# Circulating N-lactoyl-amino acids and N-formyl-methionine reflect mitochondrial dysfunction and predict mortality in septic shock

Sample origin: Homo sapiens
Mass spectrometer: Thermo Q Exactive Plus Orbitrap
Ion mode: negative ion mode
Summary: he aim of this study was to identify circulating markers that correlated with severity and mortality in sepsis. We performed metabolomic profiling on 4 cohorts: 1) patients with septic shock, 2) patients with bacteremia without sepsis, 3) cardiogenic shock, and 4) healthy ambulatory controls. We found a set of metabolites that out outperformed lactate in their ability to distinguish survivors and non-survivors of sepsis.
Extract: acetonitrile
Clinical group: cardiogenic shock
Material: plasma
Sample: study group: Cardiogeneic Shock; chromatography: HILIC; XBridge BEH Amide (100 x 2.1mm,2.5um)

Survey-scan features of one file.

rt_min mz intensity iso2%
2.02 197.043 1.6e5 -
2.02 253.072 1.5e5 -
2.04 165.056 6.7e5 -
2.04 78.917 2.7e5 -
2.04 353.381 2.6e5 -
2.04 85.029 1.3e5 -
2.04 439.181 1.3e5 -
2.06 119.035 5.0e5 -
2.06 168.053 1.9e5 -
2.06 179.035 1.7e5 -
2.06 432.993 1.3e5 -
2.06 434.991 1.2e5 -
2.06 99.007 6.9e4 -
2.06 233.043 5.6e4 -
2.08 169.850 5.0e5 -
2.08 89.025 4.5e5 -
2.08 885.549 2.2e5 -
2.08 187.098 4.9e4 -
2.08 102.020 4.2e4 -
2.10 107.050 6.6e5 -
2.10 178.848 9.3e4 -
2.10 391.286 8.1e4 -
2.10 233.154 5.0e4 -
2.12 222.765 7.8e5 -
2.12 80.915 5.2e5 -
2.12 142.917 4.2e5 -
2.12 220.767 3.9e5 -
2.12 435.054 3.8e5 -
2.12 423.956 3.3e5 -
2.12 167.852 3.2e5 -
2.12 457.067 3.1e5 -
2.12 113.024 3.0e5 -
2.12 375.605 1.4e5 -
2.12 331.131 1.4e5 -
2.12 510.073 1.3e5 -
2.12 455.175 1.3e5 -
2.12 108.274 1.2e5 -
2.12 451.138 1.2e5 -
2.12 108.773 1.2e5 -
2.12 357.172 1.1e5 -
2.12 353.215 1.1e5 -
2.12 163.112 9.3e4 -
2.12 90.010 8.7e4 -
2.12 315.042 8.0e4 -
2.12 211.134 5.5e4 -
2.14 224.763 7.0e5 -
2.14 87.009 6.8e5 -
2.14 353.190 6.1e5 -
2.14 119.035 4.4e5 -
2.14 303.681 3.6e5 -
2.14 455.069 3.6e5 -
2.14 715.315 3.3e5 -
2.14 353.197 3.2e5 -
2.14 181.842 2.9e5 -
2.14 576.249 2.7e5 -
2.14 117.019 2.0e5 -
2.14 305.680 1.9e5 -
2.14 353.203 1.9e5 -
2.14 574.251 1.9e5 -
2.14 248.768 1.5e5 -
2.14 176.850 1.4e5 -
2.14 265.989 1.1e5 -
2.14 113.061 1.1e5 -
2.14 166.059 9.1e4 -
2.14 97.733 7.1e4 -
2.14 267.988 6.8e4 -
2.15 140.919 4.5e5 -
2.15 115.003 4.1e5 -
2.15 354.183 2.9e5 -
2.15 175.025 2.6e5 -
2.15 353.388 1.9e5 -
2.15 182.825 1.8e5 -
2.15 356.807 1.2e5 -
2.15 184.823 1.2e5 -
2.15 352.149 8.2e4 -
2.15 160.991 6.9e4 -
2.15 111.009 5.5e4 -
2.15 207.051 5.1e4 -
2.17 454.172 5.9e5 -
2.17 433.112 3.3e5 -
2.17 71.014 3.0e5 -
2.17 179.844 2.7e5 -
2.17 156.991 2.7e5 -
2.17 436.168 1.4e5 -
2.17 151.043 1.3e5 -
2.17 349.571 1.1e5 -
2.17 230.977 1.0e5 -
2.17 232.975 9.0e4 -
2.17 121.031 7.1e4 -
2.17 97.520 6.8e4 -
2.19 425.954 3.7e5 -
2.19 72.993 3.1e5 -
2.19 167.083 2.9e5 -
2.19 100.004 2.6e5 -
2.19 99.009 2.0e5 -
2.19 273.972 1.8e5 -
2.19 353.247 8.6e4 -
2.19 585.331 8.5e4 -
2.19 458.071 7.5e4 -
2.19 175.113 6.1e4 -
